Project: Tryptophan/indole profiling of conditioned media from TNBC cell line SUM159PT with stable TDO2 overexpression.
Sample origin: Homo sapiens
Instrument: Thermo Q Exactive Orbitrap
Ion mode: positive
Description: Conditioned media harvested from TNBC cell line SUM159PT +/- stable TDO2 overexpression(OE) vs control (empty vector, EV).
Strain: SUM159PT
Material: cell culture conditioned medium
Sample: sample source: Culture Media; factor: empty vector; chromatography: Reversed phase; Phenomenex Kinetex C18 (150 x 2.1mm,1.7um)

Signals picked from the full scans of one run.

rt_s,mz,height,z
122,242.211,4.0e3,-
122,383.243,3.8e3,-
122,255.231,3.6e3,-
122,740.520,3.4e3,-
122,296.295,2.6e3,-
122,327.008,8.8e4,-
122,329.005,8.4e4,-
122,331.002,2.3e4,-
122,311.185,2.1e4,-
122,225.196,2.0e4,1
122,194.154,1.2e4,-
122,277.200,5.1e3,-
122,198.185,4.4e3,-
123,158.154,4.3e5,1
123,409.174,1.3e5,1
123,404.219,1.1e5,1
123,209.153,4.1e4,1
123,432.251,3.6e4,1
123,450.201,1.4e4,-
123,451.320,9.8e3,-
123,241.227,9.5e3,-
123,446.230,9.4e3,-
123,199.180,7.4e3,-
123,415.211,1.6e5,1
123,432.238,4.7e4,1
123,437.193,3.7e4,1
123,332.331,3.1e4,1
123,460.269,1.5e4,1
123,119.085,8.6e3,-
123,281.138,7.2e3,-
123,402.357,6.7e3,1
124,249.206,1.0e4,-
124,135.080,8.4e3,-
124,271.188,7.9e3,-
124,227.200,6.5e3,-
124,184.170,5.3e3,-
124,172.169,2.3e4,-
124,84.057,1.6e4,-
124,104.107,1.2e4,-
124,213.196,4.9e3,-
125,201.185,7.8e3,-
125,319.058,2.8e3,-
125,297.076,4.0e3,-
126,212.201,1.4e5,1
126,284.331,9.2e4,1
126,256.227,1.1e4,-
126,326.378,8.6e3,1
126,351.214,4.6e3,-
126,364.357,4.5e3,-
126,197.190,3.4e3,-
126,158.964,2.5e3,-
126,371.326,2.7e4,1
126,285.205,4.5e3,-
126,251.200,4.4e3,-
126,183.174,3.9e3,-
126,217.162,2.9e3,-
127,337.104,5.0e4,1
127,307.188,1.8e4,1
127,302.232,6.2e3,-
127,194.117,3.9e3,-
127,288.253,1.0e4,-
127,304.300,9.2e3,-
127,84.058,8.2e3,-
127,329.231,4.4e3,-
128,299.258,1.3e4,-
128,281.247,8.3e3,-
129,244.227,8.0e3,-
129,231.232,2.9e3,-
129,104.107,2.7e4,-
129,281.164,1.9e4,1
129,158.964,9.3e3,-
129,182.009,5.4e3,-
129,186.185,4.8e3,-
129,327.214,4.3e3,-
129,122.924,4.1e3,-
129,283.238,3.2e3,-
130,156.042,4.3e3,-
130,354.285,8.1e3,-
130,359.240,6.8e3,-
130,255.231,6.3e3,-
130,360.362,4.2e3,-
130,111.039,3.0e3,-
131,300.289,9.1e3,1
131,311.269,4.0e3,-
131,272.222,6.0e4,1
131,316.185,6.4e3,-
131,271.226,4.0e3,-
131,430.389,3.0e3,-
131,241.227,2.6e3,-
132,74.096,4.8e4,-
132,98.984,1.7e4,-
132,209.153,7.2e3,-
132,269.258,4.6e3,-
132,267.171,3.0e5,1
132,289.153,7.6e4,1
132,330.180,4.4e4,1
132,312.229,3.7e4,-
132,104.107,1.9e4,-
132,140.011,1.5e4,-
132,211.109,1.5e4,-
133,90.977,4.6e4,-
133,241.177,3.4e4,-
133,219.195,2.7e4,-
133,253.227,2.3e4,1
133,200.201,2.2e4,-
133,299.219,1.2e4,-
133,335.219,1.2e4,-
133,236.222,9.6e3,-
133,365.136,4.7e4,1
133,163.075,1.1e4,-
135,74.096,5.1e4,-
135,399.250,4.8e4,1
135,421.232,3.9e4,-
135,104.107,2.6e4,-
135,772.524,4.1e3,-
135,876.568,3.2e3,-
135,770.563,2.4e3,-
136,81.617,2.9e3,-
136,301.141,5.8e4,1
136,279.159,2.9e4,-
136,317.115,1.8e4,1
136,149.023,1.5e4,-
137,74.096,4.9e4,-
137,214.216,6.2e3,-
137,282.279,3.3e3,-
138,401.287,8.3e3,-
138,258.242,5.5e3,-
138,335.279,3.6e3,-
138,445.313,3.0e3,-
138,105.042,4.2e5,-
138,101.071,2.3e5,-
138,80.948,9.1e4,-
138,90.977,8.6e4,-
138,104.107,3.3e4,-
138,132.003,3.0e4,-
138,313.234,3.0e4,1
138,226.951,2.9e4,-
138,158.964,2.9e4,-
138,69.045,2.5e4,-
138,216.923,1.9e4,-
138,357.261,1.8e4,-
138,135.003,1.1e4,-
138,308.279,8.9e3,-
138,291.252,7.8e3,-
138,148.935,6.8e3,-
138,139.050,5.4e3,-
138,84.508,5.1e3,-
138,767.540,4.9e3,-
138,147.984,4.4e3,-
138,336.310,4.3e3,-
138,850.554,4.2e3,-
138,790.534,3.9e3,1
138,719.541,3.6e3,-
138,254.247,3.6e3,-
138,190.957,3.6e3,-
138,261.131,3.5e3,-
138,86.096,3.5e3,-
138,783.068,3.5e3,-
138,81.617,3.4e3,-
138,833.649,3.3e3,-
138,156.042,3.3e3,-
138,106.039,3.2e3,-
138,356.067,3.2e3,-
138,240.232,3.1e3,-
138,199.990,3.1e3,-
138,132.987,2.7e3,-
138,136.112,2.5e3,-
138,155.154,2.5e3,-
139,74.096,7.0e4,-
139,89.068,6.7e4,-
139,269.208,1.1e4,-
139,79.990,6.8e3,-
139,247.226,6.3e3,-
139,218.919,6.0e3,-
139,88.068,5.0e3,-
139,294.939,3.7e3,-
139,106.950,3.0e3,-
139,283.263,4.4e3,-
140,312.326,7.8e3,1
140,272.258,3.3e3,-
141,321.315,2.6e3,-
141,440.384,2.6e3,-
142,338.341,5.5e5,1
142,399.214,3.8e3,-
142,87.398,3.6e3,-
142,310.310,3.4e3,-
142,877.571,3.3e3,-
142,553.389,3.0e3,-
142,531.407,2.5e3,-
142,419.276,3.5e3,-
143,214.216,5.4e3,-
143,375.250,3.5e3,-
144,81.617,2.7e3,-
144,80.948,9.3e4,-
144,104.107,3.0e4,-
144,371.277,6.3e3,-
144,79.990,6.1e3,-
144,281.259,5.8e3,-
144,415.302,5.0e3,-
144,231.928,3.1e3,-
144,297.241,2.8e3,-
145,327.250,1.3e4,-
145,322.295,3.4e3,-
146,90.977,8.1e4,-
146,283.224,5.6e3,-
146,228.232,4.8e3,-
146,87.398,3.0e3,-
148,84.064,6.9e4,-
148,103.050,4.3e3,-
148,315.229,2.8e3,-
148,824.539,2.7e3,-
149,760.584,1.5e5,1
149,786.600,1.1e5,1
149,80.948,8.8e4,-
149,89.068,5.9e4,-
149,782.566,5.0e4,1
149,735.572,4.9e4,-
149,756.551,3.5e4,-
149,808.582,3.5e4,1
149,468.389,3.2e4,1
149,832.512,2.8e4,1
149,856.511,2.8e4,1
149,473.344,2.7e4,1
149,512.415,2.0e4,1
149,878.493,1.2e4,1
149,854.494,1.2e4,-
149,744.553,1.1e4,1
149,812.612,1.1e4,1
149,808.513,1.0e4,-
149,766.537,1.0e4,-
149,517.371,9.5e3,1
149,811.666,9.2e3,-
149,832.580,9.2e3,1
149,758.567,8.9e3,-
149,830.494,8.0e3,-
149,718.538,7.5e3,-
149,84.508,7.5e3,-
149,556.441,6.8e3,1
149,162.907,6.7e3,-
149,768.551,6.6e3,-
149,813.683,6.2e3,-
149,140.068,5.8e3,-
149,840.524,5.5e3,-
149,80.049,5.3e3,-
149,561.397,5.3e3,-
149,87.398,5.2e3,-
149,451.363,5.2e3,-
149,750.543,5.1e3,-
149,496.420,4.8e3,-
149,788.519,4.7e3,1
149,866.540,4.7e3,-
149,81.617,4.6e3,-
149,780.553,4.4e3,-
149,900.477,3.7e3,-
149,814.509,3.6e3,-
149,768.589,3.6e3,1
149,740.521,3.6e3,-
149,206.894,3.5e3,-
149,84.619,3.2e3,-
149,261.088,3.2e3,-
149,272.258,3.2e3,-
149,87.510,3.0e3,-
149,852.476,2.7e3,-
149,725.530,2.6e3,-
149,184.133,2.6e3,-
149,121.040,2.5e3,-
149,798.540,2.5e3,-
149,785.652,2.5e3,-
149,737.578,2.5e3,-
149,86.950,2.4e3,-
149,74.096,6.1e4,-
149,429.318,4.4e4,1
149,424.363,2.5e4,-
149,104.107,2.0e4,-
149,452.394,6.7e3,-
149,407.336,6.1e3,-
149,195.123,4.5e3,-
149,876.475,3.5e3,1
149,105.039,3.2e3,-
149,796.580,2.9e3,1
149,239.149,2.7e3,-
149,156.042,2.6e3,-
149,794.605,2.4e3,-
150,385.292,3.4e4,1
150,380.337,2.2e4,1
150,363.310,1.2e4,-
150,408.368,7.3e3,-
150,716.522,2.9e3,-
151,336.310,6.2e3,-
151,151.096,3.8e3,-
151,364.342,2.7e3,-
152,336.326,4.0e3,-
152,80.948,5.3e4,-
153,341.266,2.1e4,-
153,319.284,8.1e3,-
154,275.258,7.5e3,-
154,139.050,5.4e3,-
154,809.515,4.8e3,-
154,742.538,3.8e3,-
154,399.358,3.5e3,-
154,297.240,1.1e4,-
154,352.321,9.3e3,1
154,374.303,5.8e3,-
154,111.519,3.5e3,-
155,84.058,9.7e3,-
155,228.232,4.3e3,-
156,855.497,5.7e3,-
156,81.617,3.7e3,-
156,785.587,3.9e3,-
156,140.986,2.7e3,-
157,757.554,1.5e4,-
157,526.431,9.4e3,1
157,531.386,5.6e3,-
157,835.529,2.8e3,-
157,743.541,2.7e3,-
157,619.439,2.5e3,-
157,835.665,2.4e3,-
158,570.457,4.1e3,-
158,575.412,3.1e3,-
158,74.096,5.3e4,-
158,443.334,3.6e4,1
158,104.107,2.5e4,-
158,438.378,1.9e4,1
158,811.603,1.7e4,-
158,239.106,1.2e4,-
158,482.405,1.2e4,1
158,84.057,1.1e4,-
158,487.360,1.1e4,-
158,858.521,6.4e3,1
158,122.924,5.9e3,-
158,79.990,5.4e3,-
158,195.123,5.0e3,-
158,87.398,4.8e3,-
158,466.409,3.7e3,-
158,814.686,3.4e3,-
158,84.619,3.3e3,-
158,510.436,3.0e3,-
158,720.552,2.9e3,-
158,465.378,2.9e3,-
158,835.600,2.6e3,-
159,399.308,4.4e4,1
159,394.352,3.4e4,1
159,377.326,1.9e4,1
159,422.384,9.8e3,1
159,421.352,6.3e3,-
159,81.617,4.4e3,-
159,771.574,4.3e3,2
159,746.604,3.5e3,-
159,112.087,2.6e3,-
159,239.149,2.4e3,-
160,355.282,4.0e4,1
160,350.326,1.3e4,-
160,151.096,8.0e3,-
160,311.255,7.8e3,-
160,378.357,5.5e3,-
160,107.070,3.8e3,-
160,73.028,3.1e3,-
161,351.330,2.8e3,-
162,333.300,4.8e3,-
162,116.070,3.0e3,-
164,87.398,3.0e3,-
165,84.057,1.2e4,-
165,224.988,2.6e3,-
165,84.064,7.8e4,-
165,80.948,7.1e4,-
165,223.988,2.7e4,-
165,736.575,1.4e4,-
165,789.618,1.2e4,-
165,834.524,6.8e3,1
165,772.584,6.6e3,1
165,785.586,5.3e3,-
165,81.617,4.7e3,-
165,833.649,2.5e3,-
165,90.055,2.5e3,-
165,81.728,2.4e3,-
166,84.058,1.0e4,-
166,140.011,3.1e3,-
166,256.263,1.6e4,-
168,101.071,3.1e5,-
168,74.096,6.7e4,-
168,74.060,1.4e4,-
168,772.525,3.6e3,-
168,798.540,3.3e3,1
168,274.873,3.2e3,-
168,836.614,3.0e3,-
168,810.599,3.4e4,-
168,282.279,5.5e3,-
168,812.671,4.8e3,-
168,540.446,3.9e3,-
168,178.991,3.2e3,-
168,774.598,2.7e3,-
169,752.558,3.5e3,-
169,496.420,5.1e3,-
169,501.376,3.1e3,-
170,104.107,5.7e4,-
170,86.096,5.4e3,-
170,391.341,3.3e3,-
171,151.096,3.2e3,-
171,436.399,2.4e3,-
172,369.297,2.1e4,1
